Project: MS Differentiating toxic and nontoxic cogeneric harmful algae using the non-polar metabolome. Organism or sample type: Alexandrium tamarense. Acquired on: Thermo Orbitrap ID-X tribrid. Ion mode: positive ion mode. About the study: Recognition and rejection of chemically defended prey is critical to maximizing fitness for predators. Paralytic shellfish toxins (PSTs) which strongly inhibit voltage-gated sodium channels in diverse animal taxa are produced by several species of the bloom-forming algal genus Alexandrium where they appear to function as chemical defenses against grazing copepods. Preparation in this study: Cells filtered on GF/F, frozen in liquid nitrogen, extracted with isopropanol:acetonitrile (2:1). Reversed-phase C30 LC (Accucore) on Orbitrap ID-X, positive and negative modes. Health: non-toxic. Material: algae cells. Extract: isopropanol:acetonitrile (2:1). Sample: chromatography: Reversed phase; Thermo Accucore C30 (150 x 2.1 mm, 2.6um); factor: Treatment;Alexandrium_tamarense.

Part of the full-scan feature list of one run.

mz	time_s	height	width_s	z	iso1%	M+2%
545.456	475	6.3e5	3	-	-	-
926.781	475	4.5e5	3	-	-	-
909.767	475	3.8e5	6	1	58	-
1851.296	475	3.5e5	6	-	-	-
1674.384	475	2.6e6	3	1	146	83
1745.459	475	2.3e6	3	1	113	56
924.802	475	1.3e6	4	1	76	-
1750.414	475	6.5e5	4	1	104	71
882.755	475	6.0e5	3	1	65	-
780.708	475	3.7e5	7	-	-	-
899.710	476	2.8e6	7	-	-	-
912.802	476	1.9e6	4	1	66	-
1501.216	476	1.1e6	5	1	96	76
1724.399	476	8.8e5	4	1	148	109
1513.463	476	8.5e5	3	1	96	81
1693.428	476	7.4e5	3	1	108	-
173.448	476	6.3e5	6	-	-	-
524.475	476	5.2e5	5	-	-	-
1113.889	476	4.5e5	4	-	-	-
1512.463	476	4.1e5	2	-	-	-
1611.036	476	3.8e5	4	-	-	-
783.681	476	3.7e5	3	-	-	-
1475.200	476	3.2e5	5	1	127	91
926.817	476	1.2e6	6	1	56	-
910.786	476	8.1e5	4	1	67	-
941.682	476	6.2e5	6	-	-	-
581.435	476	5.6e5	3	-	-	-
754.692	476	4.7e5	6	-	-	-
1112.886	476	3.6e5	6	-	-	-
831.727	476	3.2e5	12	-	-	-
535.430	476	3.2e5	2	-	-	-
1646.447	477	2.5e6	3	1	157	-
996.802	477	2.2e6	6	1	80	32
897.774	477	2.0e6	6	1	40	-
1600.177	477	1.4e6	5	1	133	60
889.668	477	7.5e5	4	1	60	98
901.717	477	6.0e5	7	-	-	-
537.446	477	2.3e6	4	1	49	16
536.438	477	2.1e6	8	-	-	-
1722.460	477	1.6e6	6	1	81	34
